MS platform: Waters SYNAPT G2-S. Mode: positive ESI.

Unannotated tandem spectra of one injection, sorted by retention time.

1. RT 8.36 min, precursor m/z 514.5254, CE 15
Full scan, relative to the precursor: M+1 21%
[84.9712]=11|[118.9173]=10|[240.2581]=12
[240.2651]=40|[247.1473]=8|[261.7102]=16
[318.8784]=10|[422.4666]=43|[423.4625]=10
[423.4751]=9|[459.9538]=9|[466.1893]=16
[481.8829]=19|[514.5237]=100

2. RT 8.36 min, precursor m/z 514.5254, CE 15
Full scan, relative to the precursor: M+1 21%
[120.0993]=5|[184.1285]=3|[240.2622]=28
[332.0703]=9|[336.1641]=4|[380.4374]=5
[422.4617]=22|[423.4615]=11|[423.4702]=5
[444.1158]=4|[466.4191]=4|[481.0058]=5
[489.0389]=4|[514.5256]=100

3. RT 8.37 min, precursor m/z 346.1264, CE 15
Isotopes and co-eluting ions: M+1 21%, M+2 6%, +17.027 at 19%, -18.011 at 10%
[77.9067]=35|[91.0530]=33|[135.0762]=32
[161.0826]=26|[164.1432]=27|[197.0597]=42
[208.1164]=28|[211.2034]=62|[240.2650]=42
[254.2437]=23|[258.0690]=28|[276.8897]=100
[331.1255]=32|[331.7050]=28

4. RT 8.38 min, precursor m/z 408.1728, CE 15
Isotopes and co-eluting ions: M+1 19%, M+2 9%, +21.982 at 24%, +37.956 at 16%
[119.0841]=36|[135.0783]=59|[152.1040]=32
[164.1026]=35|[180.0984]=100|[191.0636]=22
[208.0954]=61|[225.1250]=28|[236.0852]=35
[253.1113]=75|[254.1151]=22|[293.1509]=25
[336.8599]=27|[373.1388]=24

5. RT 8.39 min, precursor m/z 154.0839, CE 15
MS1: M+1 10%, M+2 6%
[72.0656]=47|[74.9296]=62|[86.0388]=47
[86.1061]=90|[91.0697]=84|[93.9402]=100
[110.9157]=53|[126.1422]=46|[154.0818]=94

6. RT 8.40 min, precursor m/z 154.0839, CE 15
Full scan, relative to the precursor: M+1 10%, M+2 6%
[93.0434]=100|[95.0588]=81|[95.0623]=84
[99.0662]=100

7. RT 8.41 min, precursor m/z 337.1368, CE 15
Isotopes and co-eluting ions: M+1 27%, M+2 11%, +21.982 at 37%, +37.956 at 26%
[95.0449]=4|[137.0587]=5|[154.0846]=100
[155.0850]=4|[175.0721]=5|[182.0791]=22
[183.0793]=5|[187.0368]=4|[189.0908]=5
[219.1059]=5|[242.2854]=4|[304.2024]=8
[322.2146]=5|[322.8319]=4

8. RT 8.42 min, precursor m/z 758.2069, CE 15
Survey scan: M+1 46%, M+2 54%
[147.0640]=52|[221.0798]=70|[281.0414]=99
[281.0493]=100|[282.0431]=29|[282.0504]=31
[326.9621]=37|[341.0125]=74|[342.0070]=31
[415.0287]=42|[503.0901]=39|[504.0900]=29
[715.4366]=34|[758.1975]=68

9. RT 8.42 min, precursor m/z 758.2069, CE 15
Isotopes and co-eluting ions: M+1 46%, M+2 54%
[147.0633]=28|[221.0761]=42|[281.0454]=100
[281.0531]=28|[282.0413]=18|[283.0454]=20
[326.9598]=17|[341.0115]=47|[355.0602]=47
[415.0355]=32|[417.0182]=18|[429.0770]=29
[447.6982]=19|[758.2167]=24

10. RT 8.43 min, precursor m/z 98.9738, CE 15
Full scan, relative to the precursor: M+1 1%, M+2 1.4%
[64.8971]=100|[65.9592]=22|[75.8749]=22
[80.0725]=30|[89.8865]=29|[92.0346]=68
[93.9950]=54

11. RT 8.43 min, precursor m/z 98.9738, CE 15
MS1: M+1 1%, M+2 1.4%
[51.1157]=87|[62.5365]=100|[76.7938]=66

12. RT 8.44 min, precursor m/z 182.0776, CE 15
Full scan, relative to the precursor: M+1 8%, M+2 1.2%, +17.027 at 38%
[53.9317]=100|[71.9026]=77|[75.9595]=65
[83.0508]=52|[83.0848]=45|[93.0722]=58
[111.0779]=97|[111.9988]=70|[113.0305]=42
[138.1241]=92|[152.0955]=51|[155.0851]=48
[165.0966]=56|[171.9531]=79

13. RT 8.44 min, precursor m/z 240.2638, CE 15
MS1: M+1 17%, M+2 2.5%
[81.0679]=67|[102.0328]=34|[107.0810]=52
[145.0035]=32|[157.1026]=71|[158.9789]=34
[160.1810]=34|[162.9888]=39|[163.9878]=49
[184.0702]=100|[223.1048]=33|[223.1439]=45
[225.0932]=43|[236.0286]=43

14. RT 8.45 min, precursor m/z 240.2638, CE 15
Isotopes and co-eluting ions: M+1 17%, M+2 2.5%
[70.0647]=21|[94.0646]=16|[98.9735]=14
[107.0470]=8|[130.0456]=11|[163.1199]=9
[163.9839]=10|[164.0734]=11|[178.1040]=42
[183.1343]=8|[192.9773]=11|[198.0753]=9
[205.0599]=10|[240.2623]=100

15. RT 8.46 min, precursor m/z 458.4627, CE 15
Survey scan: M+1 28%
[95.9284]=10|[98.9589]=9|[128.1582]=18
[189.0898]=9|[198.2185]=8|[212.2335]=8
[283.1745]=10|[360.0419]=8|[366.4051]=25
[367.4033]=21|[431.1446]=17|[432.6856]=11
[440.3694]=10|[458.4629]=100

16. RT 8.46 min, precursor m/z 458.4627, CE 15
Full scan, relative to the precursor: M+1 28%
[148.1186]=10|[149.0679]=10|[154.0817]=12
[182.0706]=14|[189.0899]=10|[212.2327]=34
[213.2429]=15|[261.1166]=10|[307.1266]=15
[366.3944]=17|[366.4036]=69|[366.7207]=12
[367.4055]=32|[458.4639]=100

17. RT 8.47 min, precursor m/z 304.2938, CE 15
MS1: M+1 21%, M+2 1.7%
[58.0639]=5|[91.0528]=34|[92.0560]=4
[126.0466]=3|[142.1186]=4|[172.0755]=4
[210.1013]=5|[212.2336]=66|[213.2375]=18
[213.8871]=3|[239.2534]=4|[253.1773]=3
[261.1003]=4|[304.2942]=100

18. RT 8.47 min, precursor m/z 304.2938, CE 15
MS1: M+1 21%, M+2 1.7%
[58.0641]=3|[84.1039]=3|[91.0529]=39
[116.9279]=3|[123.0430]=3|[152.0725]=3
[200.1013]=3|[212.2333]=44|[212.2376]=20
[213.2355]=20|[214.2407]=5|[262.1018]=4
[276.8484]=3|[304.2934]=100

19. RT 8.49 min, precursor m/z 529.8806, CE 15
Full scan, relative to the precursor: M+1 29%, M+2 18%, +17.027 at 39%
[99.0208]=42|[152.0670]=40|[202.0868]=50
[210.0824]=40|[233.2575]=34|[251.0078]=41
[315.2323]=42|[385.2107]=39|[395.0035]=60
[419.2442]=43|[420.8524]=100|[421.4050]=60
[426.1705]=36|[465.1781]=48

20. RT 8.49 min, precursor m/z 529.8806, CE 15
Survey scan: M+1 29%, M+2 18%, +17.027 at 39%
[83.0569]=55|[93.8636]=64|[105.0675]=64
[150.0658]=72|[161.1291]=82|[226.2522]=46
[229.8405]=100|[300.9078]=73|[360.1473]=53
[378.1517]=48|[478.1756]=47|[499.6975]=51
[501.5052]=72|[514.3759]=87

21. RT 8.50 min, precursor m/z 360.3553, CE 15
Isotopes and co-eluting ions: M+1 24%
[50.0561]=2|[91.0530]=14|[92.0567]=2
[122.0221]=2|[135.0788]=4|[181.9613]=2
[198.0512]=2|[201.0859]=2|[201.7938]=3
[261.2849]=3|[268.2964]=30|[269.2922]=3
[269.3019]=10|[360.3564]=100

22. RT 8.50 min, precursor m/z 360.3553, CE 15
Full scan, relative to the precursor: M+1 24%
[91.0524]=11|[107.0823]=2|[135.0783]=2
[135.1163]=2|[143.0343]=1|[184.0656]=3
[198.9174]=1|[268.2953]=36|[269.3007]=8
[280.2125]=2|[287.0297]=2|[318.3025]=2
[354.1870]=1|[360.3559]=100

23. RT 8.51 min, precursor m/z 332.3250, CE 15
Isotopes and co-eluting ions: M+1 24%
[91.0530]=20|[92.0570]=5|[240.2641]=57
[241.2686]=13|[332.3247]=100

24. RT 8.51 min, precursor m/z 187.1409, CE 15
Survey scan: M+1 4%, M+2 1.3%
[79.0510]=56|[96.0801]=49|[108.0716]=28
[123.9528]=100|[124.1058]=41|[124.1131]=75
[149.0208]=26|[152.0293]=30|[153.0471]=32
[154.0592]=70|[169.1313]=33|[172.0387]=46

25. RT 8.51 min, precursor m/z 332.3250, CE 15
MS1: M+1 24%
[91.0532]=23|[92.0559]=2|[240.2646]=56
[241.2675]=7|[332.3254]=100

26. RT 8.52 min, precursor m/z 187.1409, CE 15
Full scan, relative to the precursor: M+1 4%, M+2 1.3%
[93.0558]=42|[99.0610]=70|[99.0663]=55
[99.0915]=100|[101.0044]=65|[109.0865]=38
[124.1079]=57|[139.1860]=98|[140.9658]=49
[140.9708]=61|[168.0413]=38|[169.1284]=65
[172.0430]=60|[187.1400]=75

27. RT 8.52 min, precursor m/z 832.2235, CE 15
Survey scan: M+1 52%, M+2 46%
[73.0464]=11|[207.0287]=11|[221.0793]=38
[266.9941]=19|[281.0459]=38|[282.0435]=23
[341.0134]=22|[355.0629]=100|[356.0624]=24
[357.0643]=12|[415.0271]=12|[422.3895]=10
[649.9131]=11|[832.2303]=10

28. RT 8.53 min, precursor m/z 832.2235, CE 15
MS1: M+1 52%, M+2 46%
[147.0645]=20|[149.0422]=14|[207.0256]=15
[221.0829]=52|[223.0772]=11|[266.9945]=22
[281.0463]=72|[282.0436]=14|[341.0121]=29
[343.0073]=13|[355.0637]=100|[356.0615]=34
[357.0681]=15|[832.2288]=18

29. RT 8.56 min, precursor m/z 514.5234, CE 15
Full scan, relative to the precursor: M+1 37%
[136.0759]=5|[138.1351]=5|[212.2294]=7
[226.2473]=5|[240.2643]=6|[241.2705]=5
[257.1164]=5|[276.1167]=7|[422.4550]=6
[422.4647]=14|[422.4725]=6|[423.4665]=16
[426.1666]=7|[514.5236]=100

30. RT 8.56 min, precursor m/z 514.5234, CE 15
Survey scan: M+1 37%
[209.1351]=7|[240.2644]=35|[241.7371]=4
[259.1287]=4|[285.1234]=4|[333.1369]=3
[345.1253]=4|[347.1496]=5|[360.1515]=5
[416.1650]=5|[422.4630]=38|[423.4618]=9
[440.2235]=5|[514.5257]=100

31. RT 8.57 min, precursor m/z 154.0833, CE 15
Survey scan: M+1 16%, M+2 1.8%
[58.0582]=100|[71.9438]=8|[73.0767]=24
[79.8989]=7|[85.9175]=9|[91.9119]=19
[107.0246]=12|[111.8450]=6|[112.0860]=11
[118.9067]=9|[124.0270]=18|[128.0599]=8
[129.0680]=11|[136.9348]=13

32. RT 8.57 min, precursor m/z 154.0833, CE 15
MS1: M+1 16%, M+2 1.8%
[110.0620]=34|[126.9241]=22|[139.0301]=24
[144.0218]=100|[154.0869]=24

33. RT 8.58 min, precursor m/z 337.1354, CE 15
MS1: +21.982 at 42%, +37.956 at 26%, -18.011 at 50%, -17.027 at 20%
[109.0736]=8|[137.0559]=6|[138.9473]=4
[154.0845]=100|[155.0848]=5|[155.0905]=7
[156.9619]=5|[177.1395]=7|[182.0776]=29
[207.1480]=8|[260.0375]=5|[303.1990]=16
[311.7662]=5|[321.2105]=13

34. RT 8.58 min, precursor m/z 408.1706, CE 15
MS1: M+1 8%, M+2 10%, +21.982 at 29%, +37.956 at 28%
[93.0680]=33|[107.0824]=18|[135.0757]=30
[163.0709]=31|[169.0978]=21|[180.0980]=100
[181.1042]=20|[191.0696]=18|[208.0943]=86
[209.0973]=58|[236.1062]=18|[268.0627]=22
[302.1321]=20|[356.1083]=19

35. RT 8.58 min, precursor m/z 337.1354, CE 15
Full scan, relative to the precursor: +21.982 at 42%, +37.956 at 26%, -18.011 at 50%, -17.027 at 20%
[109.0631]=8|[126.0516]=10|[126.0908]=8
[136.0985]=10|[154.0841]=100|[155.0866]=9
[182.0730]=9|[182.0782]=34|[200.9656]=7
[217.0815]=9|[276.1990]=9|[276.2078]=7
[303.2047]=7|[321.2108]=30

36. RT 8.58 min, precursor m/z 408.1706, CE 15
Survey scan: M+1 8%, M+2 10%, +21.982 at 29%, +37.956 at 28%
[107.0831]=27|[120.0798]=20|[135.0769]=25
[136.0814]=36|[152.1054]=33|[164.1040]=20
[180.0974]=100|[180.1016]=38|[190.0820]=22
[193.0714]=23|[208.0946]=67|[245.9315]=19
[253.1133]=45|[404.3120]=22

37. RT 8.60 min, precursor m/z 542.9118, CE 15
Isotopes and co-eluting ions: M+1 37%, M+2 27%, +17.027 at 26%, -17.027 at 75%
[109.0647]=29|[163.0138]=48|[167.2136]=33
[344.3130]=37|[358.3744]=32|[361.1851]=42
[363.0970]=33|[456.3838]=100|[462.2951]=49
[462.4933]=38|[470.7422]=31|[473.3426]=30
[474.6717]=39|[499.8739]=31

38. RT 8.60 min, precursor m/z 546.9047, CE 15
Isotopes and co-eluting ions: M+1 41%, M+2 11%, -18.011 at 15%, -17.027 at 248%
[81.0689]=33|[159.0763]=33|[242.9190]=33
[259.1435]=33|[361.1284]=52|[376.1364]=47
[405.3829]=56|[448.2140]=54|[474.8731]=41
[491.2093]=50|[497.7107]=80|[512.3358]=36
[529.8137]=100|[532.8804]=65

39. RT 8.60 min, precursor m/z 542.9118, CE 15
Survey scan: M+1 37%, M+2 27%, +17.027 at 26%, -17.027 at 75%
[85.9704]=50|[92.0548]=40|[101.0214]=48
[123.1160]=50|[129.0708]=41|[139.0725]=42
[182.0789]=100|[270.1166]=38|[377.1320]=37
[386.2197]=37|[410.6628]=50|[494.6616]=77
[510.1809]=77|[527.0525]=46

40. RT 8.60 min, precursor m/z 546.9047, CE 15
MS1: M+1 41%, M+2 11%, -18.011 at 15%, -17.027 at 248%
[125.1080]=47|[130.0109]=47|[152.0694]=59
[264.2681]=51|[330.1240]=86|[365.1554]=60
[378.1584]=57|[379.1555]=56|[412.2124]=63
[421.1157]=85|[439.2607]=49|[487.3016]=47
[514.1943]=55|[537.6687]=100

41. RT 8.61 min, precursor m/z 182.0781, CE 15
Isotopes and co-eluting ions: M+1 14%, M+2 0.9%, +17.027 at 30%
[57.9031]=72|[81.0440]=33|[90.0440]=49
[97.0636]=41|[98.9735]=75|[106.9058]=36
[108.0694]=29|[121.9048]=31|[124.9668]=39
[143.0966]=100|[146.9599]=70|[154.0845]=54
[154.2012]=34|[157.8538]=28

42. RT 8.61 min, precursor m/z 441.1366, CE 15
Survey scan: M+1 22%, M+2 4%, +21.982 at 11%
[88.0195]=15|[189.0208]=15|[234.1059]=14
[243.1085]=21|[246.0784]=22|[261.1217]=100
[294.3169]=16|[303.2139]=17|[343.1508]=17
[343.1616]=16|[344.1626]=20|[359.0961]=33
[368.2431]=16|[375.8950]=15

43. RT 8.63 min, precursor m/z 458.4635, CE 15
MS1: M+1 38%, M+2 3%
[146.0704]=8|[212.2342]=15|[275.8224]=9
[302.8264]=8|[307.1215]=14|[307.2825]=8
[327.1080]=9|[342.1200]=12|[347.2607]=17
[366.4026]=51|[367.4044]=21|[403.9120]=17
[431.6731]=11|[458.4628]=100

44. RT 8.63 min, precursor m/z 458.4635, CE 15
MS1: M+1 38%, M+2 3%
[59.0679]=6|[79.0529]=9|[149.0929]=9
[212.2335]=22|[213.2352]=8|[227.2898]=7
[231.0916]=6|[234.1114]=6|[343.1592]=12
[357.1045]=10|[366.4016]=55|[378.1677]=6
[406.1598]=9|[458.4652]=100

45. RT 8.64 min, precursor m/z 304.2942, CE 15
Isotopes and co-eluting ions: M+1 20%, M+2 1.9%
[50.9401]=3|[52.9688]=3|[67.0514]=3
[91.0535]=23|[92.0586]=3|[105.0694]=3
[162.0519]=3|[172.9254]=3|[206.1536]=4
[212.2331]=65|[213.2340]=12|[213.2399]=6
[232.2440]=3|[304.2935]=100

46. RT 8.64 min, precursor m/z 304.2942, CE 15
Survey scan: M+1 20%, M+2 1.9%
[65.0374]=2|[91.0525]=18|[105.0675]=2
[110.0918]=2|[135.0529]=3|[184.1149]=2
[190.0890]=3|[212.2320]=52|[213.2355]=13
[214.2396]=2|[215.1072]=2|[245.0433]=2
[272.0864]=2|[304.2927]=100

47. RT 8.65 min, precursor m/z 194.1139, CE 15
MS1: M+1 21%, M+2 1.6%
[92.9050]=57|[96.0691]=66|[107.0463]=98
[108.0511]=43|[121.0767]=86|[135.0433]=100
[136.0433]=30|[136.9706]=43|[146.1479]=24
[157.1124]=51|[163.0334]=38|[166.9497]=38
[183.0401]=30|[184.2346]=28

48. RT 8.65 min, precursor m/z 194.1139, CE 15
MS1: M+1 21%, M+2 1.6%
[74.9291]=26|[77.0061]=12|[102.8624]=22
[107.0471]=100|[109.0873]=44|[112.0842]=19
[135.0417]=81|[135.0875]=12|[138.9463]=35
[150.1000]=44|[159.0148]=31|[161.0696]=12
[161.9690]=24|[194.1140]=31

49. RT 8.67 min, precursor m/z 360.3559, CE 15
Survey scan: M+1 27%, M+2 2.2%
[91.0529]=22|[123.9882]=2|[134.9522]=2
[151.0934]=2|[173.0247]=2|[181.0836]=2
[187.9014]=2|[197.0536]=2|[246.7187]=2
[268.2947]=56|[269.3001]=13|[294.9010]=2
[314.1311]=2|[360.3558]=100

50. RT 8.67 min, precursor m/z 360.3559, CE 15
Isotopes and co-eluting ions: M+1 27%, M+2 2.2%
[79.0517]=2|[91.0526]=12|[163.0748]=3
[255.8319]=2|[256.2586]=2|[258.1845]=3
[261.8802]=2|[268.2943]=49|[269.3000]=16
[282.0567]=2|[289.2087]=2|[303.8081]=2
[314.8242]=2|[360.3560]=100

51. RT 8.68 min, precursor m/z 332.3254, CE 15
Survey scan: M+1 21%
[58.0645]=1|[91.0529]=21|[240.2643]=53
[241.2675]=10|[242.2700]=1|[332.3251]=100

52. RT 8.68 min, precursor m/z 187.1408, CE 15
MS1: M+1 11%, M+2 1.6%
[79.0527]=15|[91.0526]=25|[92.9858]=19
[97.0074]=38|[124.1116]=100|[127.1236]=16
[131.0470]=28|[135.8185]=19|[147.0635]=19
[156.9650]=27|[171.0587]=19|[171.0782]=30
[172.0414]=41|[181.8161]=28

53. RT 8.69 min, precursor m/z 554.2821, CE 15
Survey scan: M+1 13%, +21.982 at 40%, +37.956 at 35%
[147.0055]=31|[283.1283]=54|[289.0748]=26
[396.1543]=31|[403.7022]=28|[440.9570]=26
[441.1597]=46|[485.1980]=27|[486.1750]=50
[486.2089]=27|[487.1801]=79|[503.2068]=100
[520.2313]=79|[537.1024]=39

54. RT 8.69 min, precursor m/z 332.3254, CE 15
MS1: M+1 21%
[58.0635]=1|[91.0527]=19|[240.2642]=50
[241.2692]=9|[332.3249]=100

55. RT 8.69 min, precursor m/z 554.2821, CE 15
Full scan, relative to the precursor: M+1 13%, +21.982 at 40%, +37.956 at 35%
[116.8355]=18|[241.1035]=27|[367.1541]=25
[395.1505]=17|[400.0689]=17|[412.1750]=43
[413.1639]=25|[458.1701]=22|[468.1646]=19
[486.1759]=67|[487.1932]=20|[503.1920]=23
[503.2054]=100|[537.2554]=31

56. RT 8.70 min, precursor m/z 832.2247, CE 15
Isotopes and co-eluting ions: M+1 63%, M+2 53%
[73.0463]=12|[187.0002]=15|[209.0248]=13
[221.0803]=34|[266.9956]=19|[281.0450]=56
[341.0136]=28|[343.0059]=14|[355.0624]=100
[356.0664]=17|[357.0623]=23|[579.8570]=12
[620.7413]=13|[832.2172]=19

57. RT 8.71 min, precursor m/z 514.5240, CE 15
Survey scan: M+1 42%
[194.9911]=7|[226.2498]=6|[240.2628]=21
[264.1493]=5|[291.9110]=6|[302.8995]=5
[317.9283]=6|[322.1484]=7|[347.1452]=5
[350.1636]=5|[422.4522]=9|[422.4653]=61
[423.4671]=6|[514.5258]=100

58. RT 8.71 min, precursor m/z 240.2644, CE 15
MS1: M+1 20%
[107.0844]=26|[109.0714]=23|[135.0047]=24
[135.0905]=16|[144.0472]=36|[152.0597]=20
[154.1522]=21|[172.0409]=38|[178.0399]=31
[181.0819]=31|[186.8632]=37|[222.1655]=20
[226.0882]=18|[240.2674]=100

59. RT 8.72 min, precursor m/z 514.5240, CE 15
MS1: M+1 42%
[127.0178]=6|[179.0752]=4|[226.2432]=6
[240.2684]=18|[241.2684]=5|[261.1273]=4
[347.1518]=5|[347.7102]=4|[348.1746]=4
[422.4644]=43|[423.4678]=7|[474.3866]=6
[507.1985]=4|[514.5245]=100

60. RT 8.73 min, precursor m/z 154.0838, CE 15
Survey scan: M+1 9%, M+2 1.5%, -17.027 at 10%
[55.0017]=76|[55.9936]=36|[62.9008]=100
[65.8807]=36|[78.9482]=76|[84.0791]=55
[96.1172]=38|[98.0570]=67|[99.0634]=57
[108.9281]=98|[112.0266]=90|[128.8298]=64
[129.8451]=33|[142.0765]=50

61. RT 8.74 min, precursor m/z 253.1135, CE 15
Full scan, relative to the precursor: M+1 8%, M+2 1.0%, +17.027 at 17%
[69.0328]=34|[83.9675]=45|[107.0836]=53
[133.1014]=37|[135.0520]=58|[144.0755]=33
[152.0666]=51|[152.1074]=48|[159.0406]=43
[160.0410]=100|[167.0796]=31|[180.1082]=36
[208.0979]=55|[234.0866]=60

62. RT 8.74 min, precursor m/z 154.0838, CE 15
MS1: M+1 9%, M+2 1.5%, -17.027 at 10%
[79.9865]=74|[83.0832]=57|[96.0408]=54
[110.0712]=71|[115.0535]=74|[127.0547]=100
[154.0834]=57

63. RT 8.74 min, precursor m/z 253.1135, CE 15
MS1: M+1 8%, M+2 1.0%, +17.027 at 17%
[91.0522]=100|[109.0996]=28|[110.0963]=43
[112.0381]=34|[120.0825]=54|[122.9549]=33
[128.0692]=30|[135.0758]=51|[151.1092]=50
[159.0782]=32|[162.1084]=49|[195.0478]=46
[202.0966]=49|[208.0943]=35

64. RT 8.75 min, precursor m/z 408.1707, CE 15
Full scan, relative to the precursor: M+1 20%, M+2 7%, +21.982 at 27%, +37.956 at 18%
[65.9026]=24|[135.0787]=98|[137.0925]=27
[147.0749]=32|[152.1034]=48|[180.0950]=54
[180.1011]=100|[181.0941]=27|[190.0839]=51
[207.1103]=33|[208.0955]=51|[253.1169]=96
[305.1447]=38|[356.1064]=24

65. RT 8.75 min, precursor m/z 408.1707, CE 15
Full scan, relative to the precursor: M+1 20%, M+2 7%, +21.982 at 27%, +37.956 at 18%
[105.0676]=45|[107.0844]=56|[135.0782]=38
[166.0860]=41|[180.0951]=53|[191.0893]=46
[191.1036]=43|[208.0892]=42|[208.0976]=100
[226.1185]=45|[253.1096]=97|[286.0721]=47
[310.1042]=55|[333.1411]=58

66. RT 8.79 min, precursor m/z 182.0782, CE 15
[93.0562]=27|[106.0638]=49|[110.0804]=32
[126.0614]=36|[136.0708]=75|[142.1307]=56
[154.0818]=100|[154.0868]=92|[166.1389]=25
[167.0642]=29|[168.0444]=43

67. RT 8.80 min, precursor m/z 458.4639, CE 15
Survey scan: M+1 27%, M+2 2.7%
[91.0534]=14|[145.0866]=10|[153.0708]=10
[174.0935]=11|[212.2335]=11|[262.1030]=12
[282.1095]=9|[303.7812]=14|[318.8138]=11
[366.4033]=93|[367.4026]=14|[367.4127]=13
[399.1897]=9|[458.4612]=100

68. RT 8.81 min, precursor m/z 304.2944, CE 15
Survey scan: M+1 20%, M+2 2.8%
[78.9638]=2|[91.0527]=41|[115.0526]=4
[118.8760]=2|[174.8129]=2|[189.1892]=4
[209.9346]=3|[212.2337]=76|[213.2369]=15
[228.2473]=3|[248.0866]=3|[265.9604]=3
[288.8833]=3|[304.2926]=100

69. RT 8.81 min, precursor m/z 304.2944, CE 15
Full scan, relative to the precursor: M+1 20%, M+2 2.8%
[65.0373]=3|[91.0536]=27|[133.0107]=3
[138.0904]=3|[139.9542]=3|[150.0544]=3
[187.0947]=3|[198.9129]=4|[212.2335]=65
[213.2381]=9|[232.1240]=3|[236.7274]=6
[239.1051]=3|[304.2949]=100

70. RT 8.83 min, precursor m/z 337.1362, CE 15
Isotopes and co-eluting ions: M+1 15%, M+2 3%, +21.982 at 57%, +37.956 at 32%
[83.0845]=7|[109.0640]=16|[137.0580]=4
[145.0594]=4|[150.9349]=4|[154.0834]=100
[171.0897]=4|[175.0740]=7|[182.0789]=35
[203.0587]=9|[234.0582]=4|[276.1172]=8
[279.1312]=20|[304.1916]=4

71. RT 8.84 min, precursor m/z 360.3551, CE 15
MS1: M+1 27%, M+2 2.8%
[91.0527]=25|[110.9759]=4|[121.1002]=3
[133.0621]=3|[143.0825]=2|[145.0999]=3
[148.0700]=3|[167.0684]=2|[227.0857]=2
[268.2938]=43|[268.8150]=3|[269.2960]=9
[326.9814]=2|[360.3553]=100

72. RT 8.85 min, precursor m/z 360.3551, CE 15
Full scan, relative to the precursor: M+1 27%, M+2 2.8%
[91.0537]=26|[115.0534]=2|[118.0820]=2
[135.0758]=2|[163.0712]=3|[166.1206]=3
[175.0070]=3|[181.0829]=3|[196.0694]=2
[222.9874]=2|[268.2961]=48|[269.2999]=6
[325.1531]=2|[360.3563]=100

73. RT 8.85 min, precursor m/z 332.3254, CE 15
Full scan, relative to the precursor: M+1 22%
[58.0649]=1|[91.0531]=23|[143.0742]=1
[232.2454]=1|[240.2642]=47|[241.2673]=10
[332.3250]=100

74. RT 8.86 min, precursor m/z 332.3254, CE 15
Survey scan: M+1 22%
[91.0530]=17|[92.0564]=1|[240.2644]=43
[241.2686]=7|[279.2020]=1|[332.3253]=100

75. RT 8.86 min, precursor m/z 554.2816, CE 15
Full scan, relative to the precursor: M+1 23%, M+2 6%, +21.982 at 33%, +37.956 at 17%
[299.1499]=27|[367.1574]=44|[402.1439]=24
[407.1340]=21|[413.1587]=25|[432.1990]=22
[440.1708]=21|[468.1685]=23|[487.1890]=22
[488.1806]=20|[503.2057]=100|[504.2137]=24
[520.2336]=62|[548.8760]=22

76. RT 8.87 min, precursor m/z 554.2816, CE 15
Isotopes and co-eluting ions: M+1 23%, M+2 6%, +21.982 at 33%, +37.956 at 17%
[133.0865]=40|[254.1116]=87|[311.2978]=43
[341.2373]=42|[368.1431]=47|[430.1862]=38
[432.1958]=45|[440.1745]=48|[486.1726]=54
[486.1829]=100|[487.1840]=44|[503.2021]=89
[504.2090]=56|[520.2281]=79

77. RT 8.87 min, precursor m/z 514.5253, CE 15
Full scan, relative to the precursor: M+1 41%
[91.0522]=5|[130.9022]=6|[185.9924]=9
[190.1666]=7|[240.1957]=7|[240.2651]=10
[256.1445]=6|[347.1473]=11|[390.4750]=7
[422.4627]=69|[423.4631]=20|[469.5060]=8
[510.3851]=10|[514.5257]=100

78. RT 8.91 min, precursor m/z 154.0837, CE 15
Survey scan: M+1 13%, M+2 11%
[85.0817]=56|[104.3285]=51|[112.0613]=32
[121.4155]=100|[152.3152]=35

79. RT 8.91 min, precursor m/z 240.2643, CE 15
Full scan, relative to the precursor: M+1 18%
[101.0108]=22|[123.0807]=19|[135.0746]=24
[138.0887]=25|[140.1010]=20|[151.0743]=26
[152.1049]=14|[161.0564]=34|[172.0497]=17
[189.0720]=15|[201.0929]=20|[205.0950]=23
[226.1118]=14|[240.2655]=100

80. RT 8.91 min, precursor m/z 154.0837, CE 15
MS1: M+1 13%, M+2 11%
[60.4887]=81|[79.7790]=100|[121.2360]=78
[126.0874]=46|[137.0554]=63

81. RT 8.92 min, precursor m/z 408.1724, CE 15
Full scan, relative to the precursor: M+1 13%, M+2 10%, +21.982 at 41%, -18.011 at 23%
[79.0526]=35|[135.0778]=71|[137.0942]=49
[180.0964]=100|[180.1013]=83|[190.0822]=33
[208.0983]=31|[225.1211]=70|[226.1023]=38
[253.1157]=32|[259.0441]=33|[313.2553]=31
[348.7223]=28|[367.3924]=28

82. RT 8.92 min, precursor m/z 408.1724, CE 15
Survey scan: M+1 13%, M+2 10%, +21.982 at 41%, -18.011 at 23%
[91.0520]=15|[135.0784]=55|[138.0963]=20
[152.0661]=18|[163.0736]=41|[166.0835]=12
[180.0989]=100|[192.1025]=16|[200.1141]=16
[208.0918]=48|[235.1033]=16|[236.0849]=17
[253.1126]=48|[310.1059]=17

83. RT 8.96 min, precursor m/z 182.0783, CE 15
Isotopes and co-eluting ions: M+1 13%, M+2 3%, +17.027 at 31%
[95.0577]=25|[97.0739]=56|[97.9483]=22
[106.0651]=62|[111.0110]=31|[125.0313]=16
[154.0841]=47|[155.0845]=46|[167.0694]=67
[168.0468]=100

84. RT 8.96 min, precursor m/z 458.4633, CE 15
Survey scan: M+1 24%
[100.0448]=22|[166.1231]=11|[212.2345]=19
[223.1355]=12|[279.1225]=13|[286.9196]=22
[293.7365]=10|[358.1512]=13|[365.7231]=11
[366.4046]=77|[367.4132]=16|[397.7150]=11
[458.4607]=100|[458.4687]=46

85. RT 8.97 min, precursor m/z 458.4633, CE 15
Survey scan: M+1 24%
[71.0981]=15|[143.0833]=9|[194.0696]=8
[212.2340]=55|[248.0020]=15|[276.1150]=8
[279.1391]=8|[305.0949]=11|[344.1508]=17
[366.4036]=54|[367.4071]=8|[423.0050]=9
[444.2743]=8|[458.4620]=100

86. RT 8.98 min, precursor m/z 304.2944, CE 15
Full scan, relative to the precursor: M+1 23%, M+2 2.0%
[91.0530]=34|[129.0625]=3|[131.0845]=2
[170.0944]=2|[178.9628]=1|[212.2333]=53
[213.2377]=13|[262.1020]=1|[266.7017]=2
[269.2654]=2|[270.9464]=2|[284.2352]=4
[290.1075]=2|[304.2948]=100

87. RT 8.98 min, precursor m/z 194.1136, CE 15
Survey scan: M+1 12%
[54.9435]=24|[64.0852]=15|[68.0503]=12
[76.9850]=23|[95.0855]=20|[96.0798]=14
[107.0463]=100|[135.0419]=64|[138.1027]=14
[141.0695]=11|[152.0416]=13|[162.1567]=18
[175.1617]=15|[194.1122]=13

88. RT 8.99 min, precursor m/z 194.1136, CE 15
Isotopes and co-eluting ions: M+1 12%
[74.0077]=11|[86.0797]=14|[99.9627]=9
[106.9589]=22|[107.0481]=100|[108.0517]=10
[109.0505]=21|[135.0422]=51|[138.9474]=28
[146.0805]=23|[152.0589]=14|[158.9464]=26
[172.8638]=13|[194.1150]=22

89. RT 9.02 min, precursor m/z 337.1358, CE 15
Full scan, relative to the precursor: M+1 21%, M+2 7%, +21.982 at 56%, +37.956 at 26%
[98.0590]=11|[109.0630]=6|[147.0786]=6
[154.0837]=100|[155.0850]=6|[155.0900]=12
[182.0811]=24|[208.0693]=5|[230.8718]=5
[251.1346]=5|[262.2374]=6|[279.1279]=7
[307.1237]=9|[321.2173]=7

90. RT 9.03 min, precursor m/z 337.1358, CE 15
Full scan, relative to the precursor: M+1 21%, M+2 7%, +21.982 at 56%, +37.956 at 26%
[55.0562]=9|[83.0824]=14|[109.0623]=16
[126.0523]=18|[136.0717]=15|[147.0068]=9
[154.0831]=100|[155.0885]=14|[182.0775]=25
[183.0863]=9|[190.8445]=9|[205.9937]=9
[238.0792]=7|[262.2162]=7

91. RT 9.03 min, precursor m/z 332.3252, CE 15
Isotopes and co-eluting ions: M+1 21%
[58.0633]=1|[91.0526]=20|[240.2640]=46
[241.2672]=14|[242.2675]=1|[332.3248]=100
